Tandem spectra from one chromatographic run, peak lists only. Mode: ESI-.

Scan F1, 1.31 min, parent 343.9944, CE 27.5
**DOMINANT (>70%)** 300.0049
**MAJOR (30-70%)** 256.0152,343.9961
**MINOR (10-30%)** 91.9746,103.9218,158.9636,227.9857,232.0298
**TRACE (<10%)** 52.9830,75.0928,83.0225,104.9295,212.0276,245.9955,274.0260

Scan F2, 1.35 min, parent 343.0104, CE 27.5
**DOMINANT (>70%)** 230.9971
**MAJOR (30-70%)** 53.0746,91.9769,92.9289,94.9260,123.9592,257.0482,283.0246,299.0927

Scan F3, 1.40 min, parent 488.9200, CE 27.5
**DOMINANT (>70%)** 357.0293
**MINOR (10-30%)** 414.9890
**TRACE (<10%)** 54.0676,91.9734,91.9787,118.9112,135.9983,139.9998,169.9267,232.0775,275.9993,433.0630

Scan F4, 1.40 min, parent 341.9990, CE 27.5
**DOMINANT (>70%)** 298.0092
**MAJOR (30-70%)** 91.9754,101.9261,254.0207,341.9999
**MINOR (10-30%)** 98.8891,102.9339,156.9683

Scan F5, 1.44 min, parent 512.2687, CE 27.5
**DOMINANT (>70%)** 512.2697
**MINOR (10-30%)** 91.9739
**TRACE (<10%)** 56.9207,60.9723,67.0762,92.9214,360.0009

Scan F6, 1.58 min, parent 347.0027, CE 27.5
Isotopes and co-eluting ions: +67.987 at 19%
**DOMINANT (>70%)** 257.0089,328.9935,347.0027
**MAJOR (30-70%)** 91.9755
**MINOR (10-30%)** 78.9595,79.9579,84.9333,96.9615

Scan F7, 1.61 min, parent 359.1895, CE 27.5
**DOMINANT (>70%)** 79.9577
**MAJOR (30-70%)** 359.1889
**TRACE (<10%)** 91.9746,200.7857,216.9791,328.0578

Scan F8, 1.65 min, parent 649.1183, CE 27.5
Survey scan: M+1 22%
**DOMINANT (>70%)** 313.0656,357.0300
**MAJOR (30-70%)** 291.0840
**MINOR (10-30%)** 91.9745,266.2056,288.8967,338.3476,339.0244,536.7035

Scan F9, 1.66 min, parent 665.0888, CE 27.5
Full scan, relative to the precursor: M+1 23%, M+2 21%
**DOMINANT (>70%)** 291.0844
**MAJOR (30-70%)** 91.9775,313.0647
**MINOR (10-30%)** 172.9972,209.1085,227.0691,514.7610

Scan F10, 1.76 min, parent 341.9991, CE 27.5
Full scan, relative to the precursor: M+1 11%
**DOMINANT (>70%)** 298.0104
**MAJOR (30-70%)** 254.0195,341.9996
**MINOR (10-30%)** 91.9743,101.9264,156.9686,225.9904,244.0007,305.0334
**TRACE (<10%)** 74.0011,119.8352

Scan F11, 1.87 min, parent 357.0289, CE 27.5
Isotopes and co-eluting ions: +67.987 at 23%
**DOMINANT (>70%)** 357.0296
**TRACE (<10%)** 91.9744,245.0524,285.0461,289.0423,329.0340

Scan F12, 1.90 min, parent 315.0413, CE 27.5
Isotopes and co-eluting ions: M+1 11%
**DOMINANT (>70%)** 315.0419
**MINOR (10-30%)** 271.0520
**TRACE (<10%)** 91.9753,199.0316,227.0620,229.0426,289.0633

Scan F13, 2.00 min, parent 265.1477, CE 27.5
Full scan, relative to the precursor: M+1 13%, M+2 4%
**DOMINANT (>70%)** 265.1482
**MINOR (10-30%)** 96.9611

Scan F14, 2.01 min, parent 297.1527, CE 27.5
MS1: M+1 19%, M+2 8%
**DOMINANT (>70%)** 297.1531
**TRACE (<10%)** 59.0242,91.9746,183.0133,235.2061,273.9623

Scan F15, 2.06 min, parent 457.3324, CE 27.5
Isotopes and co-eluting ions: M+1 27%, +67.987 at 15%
**DOMINANT (>70%)** 457.3315
**MINOR (10-30%)** 91.9740
**TRACE (<10%)** 319.0032

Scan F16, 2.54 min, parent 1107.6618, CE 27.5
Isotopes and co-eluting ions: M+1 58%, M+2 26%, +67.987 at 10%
**DOMINANT (>70%)** 279.2331,303.2331
**MAJOR (30-70%)** 504.3102,528.3100
**TRACE (<10%)** 224.0701,242.0808,259.2434

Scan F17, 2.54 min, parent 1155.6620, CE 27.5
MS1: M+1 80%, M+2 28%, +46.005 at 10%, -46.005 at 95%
**DOMINANT (>70%)** 303.2333,528.3099
**MAJOR (30-70%)** 327.2335,552.3115
**MINOR (10-30%)** 91.9764,224.0706,283.2423
**TRACE (<10%)** 242.0784,394.1071

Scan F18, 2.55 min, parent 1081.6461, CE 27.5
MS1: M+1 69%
**DOMINANT (>70%)** 91.9774,253.2181,303.2320,528.3116
**MAJOR (30-70%)** 478.2941
**MINOR (10-30%)** 498.6768,534.0993,557.3083,793.8797,826.3882,916.4614,991.5451

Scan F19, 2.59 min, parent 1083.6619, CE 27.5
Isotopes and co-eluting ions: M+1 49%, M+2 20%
**DOMINANT (>70%)** 279.2332,504.3100
**TRACE (<10%)** 224.0699

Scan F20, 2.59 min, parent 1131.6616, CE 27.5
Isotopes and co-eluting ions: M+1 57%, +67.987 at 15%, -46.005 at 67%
**DOMINANT (>70%)** 303.2330,528.3098
**MINOR (10-30%)** 224.0698,279.2333,327.2335,504.3099,552.3109
**TRACE (<10%)** 242.0809,259.2430,283.2432

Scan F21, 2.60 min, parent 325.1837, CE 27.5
**DOMINANT (>70%)** 325.1845
**TRACE (<10%)** 91.9737,183.0134

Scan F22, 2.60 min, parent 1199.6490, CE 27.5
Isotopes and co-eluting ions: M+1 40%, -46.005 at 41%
**DOMINANT (>70%)** 91.9743
**MAJOR (30-70%)** 112.9873
**MINOR (10-30%)** 190.1984,240.1479,410.1826,678.3282

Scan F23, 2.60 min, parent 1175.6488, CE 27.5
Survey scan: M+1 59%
**DOMINANT (>70%)** 112.9873
**MAJOR (30-70%)** 91.9735
**TRACE (<10%)** 89.9798,165.9785,249.8944,279.2334,303.2339,383.0521,388.3906,482.7602,528.3130,535.1416,646.5906

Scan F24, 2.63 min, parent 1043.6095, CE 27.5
**DOMINANT (>70%)** 303.2324
**MAJOR (30-70%)** 91.9763,327.2338,524.2775
**MINOR (10-30%)** 77.8721,202.8818,283.2427,440.0282,477.3910,500.2799

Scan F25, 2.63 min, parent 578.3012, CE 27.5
**DOMINANT (>70%)** 279.2331
**MINOR (10-30%)** 224.0696,504.3092
**TRACE (<10%)** 59.0136,303.2312

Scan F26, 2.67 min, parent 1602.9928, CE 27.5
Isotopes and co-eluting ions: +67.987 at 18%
**DOMINANT (>70%)** 279.2332,504.3104
**MAJOR (30-70%)** 505.3131
**MINOR (10-30%)** 280.2363
**TRACE (<10%)** 224.0698

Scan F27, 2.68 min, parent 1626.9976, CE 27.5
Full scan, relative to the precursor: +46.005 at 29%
**DOMINANT (>70%)** 279.2331,504.3108
**MAJOR (30-70%)** 303.2328,505.3143,528.3118
**MINOR (10-30%)** 224.0703,280.2367,529.3146
**TRACE (<10%)** 173.1906,179.3144,190.4769,190.8760,304.2366,393.8209,421.7349,481.0016,521.1682,585.7870,681.8492,1131.8145

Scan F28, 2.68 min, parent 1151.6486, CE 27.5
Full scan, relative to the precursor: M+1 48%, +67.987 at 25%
**DOMINANT (>70%)** 112.9872
**MINOR (10-30%)** 91.9744,279.2325,504.3108
**TRACE (<10%)** 89.0255,343.0602

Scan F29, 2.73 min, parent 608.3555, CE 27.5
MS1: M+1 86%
**DOMINANT (>70%)** 89.0251
**MINOR (10-30%)** 279.2329
**TRACE (<10%)** 504.3102

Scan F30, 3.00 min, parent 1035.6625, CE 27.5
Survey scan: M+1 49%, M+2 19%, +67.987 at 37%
**DOMINANT (>70%)** 255.2333
**MAJOR (30-70%)** 480.3102

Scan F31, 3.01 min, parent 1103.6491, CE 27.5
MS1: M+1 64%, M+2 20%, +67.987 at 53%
**DOMINANT (>70%)** 112.9873
**MINOR (10-30%)** 91.9754,255.2332,480.3116
**TRACE (<10%)** 152.8690,199.7637,311.3404,314.3046,425.4310,439.6521,1061.3641

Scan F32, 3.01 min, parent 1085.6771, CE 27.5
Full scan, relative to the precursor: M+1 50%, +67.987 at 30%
**DOMINANT (>70%)** 255.2335,305.2486,480.3105,530.3257
**MINOR (10-30%)** 242.0804
**TRACE (<10%)** 91.9737,185.0701,675.9485

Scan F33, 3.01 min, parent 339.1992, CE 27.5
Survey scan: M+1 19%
**DOMINANT (>70%)** 339.2001
**TRACE (<10%)** 96.1024,99.0721,183.0113

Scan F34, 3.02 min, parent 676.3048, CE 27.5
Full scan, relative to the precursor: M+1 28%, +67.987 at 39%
**DOMINANT (>70%)** 91.9729,91.9778,137.9074,204.7682,475.3876,654.0143
**MAJOR (30-70%)** 62.0165,67.0975

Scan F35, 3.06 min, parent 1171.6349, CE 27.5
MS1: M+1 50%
**DOMINANT (>70%)** 91.9759,112.9874
**MINOR (10-30%)** 108.0837,140.1564,198.1846,957.0085

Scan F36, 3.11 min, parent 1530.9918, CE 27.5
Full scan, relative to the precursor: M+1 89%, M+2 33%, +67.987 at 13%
**DOMINANT (>70%)** 255.2334,480.3100
**TRACE (<10%)** 224.0698

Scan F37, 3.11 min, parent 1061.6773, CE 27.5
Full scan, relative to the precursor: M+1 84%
**DOMINANT (>70%)** 281.2487
**MAJOR (30-70%)** 255.2334,480.3100,506.3248
**MINOR (10-30%)** 91.9750
**TRACE (<10%)** 224.0704

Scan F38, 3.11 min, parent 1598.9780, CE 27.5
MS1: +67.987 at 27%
**DOMINANT (>70%)** 112.9871
**MAJOR (30-70%)** 480.3086
**MINOR (10-30%)** 255.2324,345.5941,417.1718,421.6927,481.3142,551.7355
**TRACE (<10%)** 121.3560,210.0474,283.6927

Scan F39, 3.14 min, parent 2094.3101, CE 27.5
**DOMINANT (>70%)** 480.3100
**MAJOR (30-70%)** 255.2328
**MINOR (10-30%)** 481.3175,695.0109
**TRACE (<10%)** 171.1940,570.9911,654.8633,670.7600,693.3469,945.0869

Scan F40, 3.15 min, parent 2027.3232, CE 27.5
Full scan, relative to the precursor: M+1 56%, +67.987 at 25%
**DOMINANT (>70%)** 480.3102
**MAJOR (30-70%)** 255.2333
**MINOR (10-30%)** 481.3132
**TRACE (<10%)** 256.2366

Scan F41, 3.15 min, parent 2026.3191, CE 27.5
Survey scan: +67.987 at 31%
**DOMINANT (>70%)** 480.3098
**MAJOR (30-70%)** 255.2334

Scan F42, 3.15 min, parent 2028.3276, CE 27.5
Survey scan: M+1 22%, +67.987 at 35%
**DOMINANT (>70%)** 480.3102
**MAJOR (30-70%)** 255.2335,481.3131
**MINOR (10-30%)** 256.2368
**TRACE (<10%)** 224.0704

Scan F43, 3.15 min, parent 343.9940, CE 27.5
**DOMINANT (>70%)** 300.0051
**MAJOR (30-70%)** 256.0169,343.9968
**MINOR (10-30%)** 91.9725,91.9774,103.9218,158.9634,227.9838,325.9946

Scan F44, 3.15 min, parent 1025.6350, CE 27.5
**DOMINANT (>70%)** 480.3087
**MAJOR (30-70%)** 91.9758,255.2340
**MINOR (10-30%)** 167.0051,511.3747,599.5331,895.4431
**TRACE (<10%)** 178.8936

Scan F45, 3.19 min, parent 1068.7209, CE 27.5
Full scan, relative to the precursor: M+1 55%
**DOMINANT (>70%)** 255.2334,288.2928,480.3098,513.3700
**MINOR (10-30%)** 224.0690
**TRACE (<10%)** 91.9730,91.9777,242.0800,961.9465

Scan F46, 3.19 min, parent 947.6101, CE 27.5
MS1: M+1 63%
**DOMINANT (>70%)** 255.2334
**MAJOR (30-70%)** 452.2785
**MINOR (10-30%)** 196.0388
**TRACE (<10%)** 91.9771

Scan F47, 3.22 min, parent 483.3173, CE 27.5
**DOMINANT (>70%)** 256.2367,258.2416
**MAJOR (30-70%)** 255.2332,257.2393
**MINOR (10-30%)** 91.9776,226.0750,483.3160
**TRACE (<10%)** 56.9033,91.9726,140.1065,160.8502,224.0711,332.0525

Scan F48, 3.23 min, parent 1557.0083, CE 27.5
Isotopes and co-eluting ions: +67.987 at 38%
**DOMINANT (>70%)** 480.3108
**MAJOR (30-70%)** 255.2335,281.2489,506.3247
**TRACE (<10%)** 224.0706,317.6230,356.9222,375.9505,480.2460,485.0820,495.5590,650.1703,860.9825

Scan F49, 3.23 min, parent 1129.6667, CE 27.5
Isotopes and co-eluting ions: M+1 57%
**DOMINANT (>70%)** 112.9873
**MAJOR (30-70%)** 91.9748
**MINOR (10-30%)** 281.2490
**TRACE (<10%)** 78.0734,132.1632,275.0483,338.3008,506.3276,521.3669,708.0686,718.5894,744.6349,753.1868,818.3135

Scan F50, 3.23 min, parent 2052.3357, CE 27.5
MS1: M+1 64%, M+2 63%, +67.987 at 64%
**DOMINANT (>70%)** 480.3115
**MAJOR (30-70%)** 255.2333,506.3238
**MINOR (10-30%)** 162.9708,190.2008,236.6254,281.2491,288.3625,298.6721,1216.9036,1402.8549

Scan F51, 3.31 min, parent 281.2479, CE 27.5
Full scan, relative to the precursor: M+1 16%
**DOMINANT (>70%)** 281.2489

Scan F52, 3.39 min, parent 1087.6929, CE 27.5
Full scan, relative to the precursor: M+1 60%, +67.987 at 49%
**DOMINANT (>70%)** 281.2487,506.3264
**MINOR (10-30%)** 91.9765
**TRACE (<10%)** 224.0696,240.1882,335.9407,389.0257,603.4248,657.4567,840.7204

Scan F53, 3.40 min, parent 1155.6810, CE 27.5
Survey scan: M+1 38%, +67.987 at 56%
**DOMINANT (>70%)** 91.9746,112.9871
**MINOR (10-30%)** 429.5037,540.9023,601.8335

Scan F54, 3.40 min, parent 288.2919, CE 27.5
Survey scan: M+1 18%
**DOMINANT (>70%)** 288.2928
**TRACE (<10%)** 62.0621,71.0727,91.9758,267.7318

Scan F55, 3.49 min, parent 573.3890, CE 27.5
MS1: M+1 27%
**DOMINANT (>70%)** 288.2928
**MINOR (10-30%)** 513.3696
**TRACE (<10%)** 91.9721,91.9776,224.0701,242.0800,288.3253

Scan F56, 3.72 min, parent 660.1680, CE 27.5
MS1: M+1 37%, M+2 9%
**DOMINANT (>70%)** 602.1627
**MAJOR (30-70%)** 570.1699
**MINOR (10-30%)** 91.9726,91.9776,511.1562,526.1833
**TRACE (<10%)** 69.9391,247.1046,420.8179

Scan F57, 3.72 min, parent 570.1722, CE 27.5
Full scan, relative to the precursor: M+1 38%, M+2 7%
**DOMINANT (>70%)** 511.1600
**MAJOR (30-70%)** 91.9748,526.1837
**MINOR (10-30%)** 152.9934,295.2656

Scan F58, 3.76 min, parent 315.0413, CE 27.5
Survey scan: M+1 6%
**DOMINANT (>70%)** 315.0419
**MINOR (10-30%)** 271.0512
**TRACE (<10%)** 91.9749,199.8897,289.0605

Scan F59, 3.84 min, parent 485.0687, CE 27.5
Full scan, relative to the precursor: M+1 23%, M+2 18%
**DOMINANT (>70%)** 91.9768
**MAJOR (30-70%)** 59.9535,68.0521,125.8287,155.1878,424.0075

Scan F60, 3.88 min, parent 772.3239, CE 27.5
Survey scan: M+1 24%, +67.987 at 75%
**DOMINANT (>70%)** 112.9872
**MAJOR (30-70%)** 91.9738,573.0729
**MINOR (10-30%)** 61.9527,91.9788,217.1178,285.1025,438.3069

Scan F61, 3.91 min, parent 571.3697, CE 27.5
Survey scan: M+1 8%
**DOMINANT (>70%)** 284.2675
**MAJOR (30-70%)** 283.2651,285.2708,286.2745
**MINOR (10-30%)** 74.0519,91.9732,91.9785,171.0323,397.9355,404.1572,511.3535,514.3163,527.2648,551.0297
**TRACE (<10%)** 52.9630

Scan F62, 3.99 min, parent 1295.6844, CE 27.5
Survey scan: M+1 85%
**DOMINANT (>70%)** 91.9753,112.9873
**MINOR (10-30%)** 95.0582,180.1116,488.3851,667.7210,1013.6956,1164.2117

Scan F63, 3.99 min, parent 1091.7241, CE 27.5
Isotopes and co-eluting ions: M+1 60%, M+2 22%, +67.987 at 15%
**DOMINANT (>70%)** 283.2644,508.3411
**TRACE (<10%)** 91.9748,224.0699

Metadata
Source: Mus musculus
Acquired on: Thermo Q Exactive Orbitrap
Treatment: dimethyl fumarate
Medium: control diet
Material: blood plasma
This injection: chromatography: Reversed phase; Thermo Acclaim C30 (150 x 2.1mm,3um); sample source: Plasma; diet: ctrl
Title: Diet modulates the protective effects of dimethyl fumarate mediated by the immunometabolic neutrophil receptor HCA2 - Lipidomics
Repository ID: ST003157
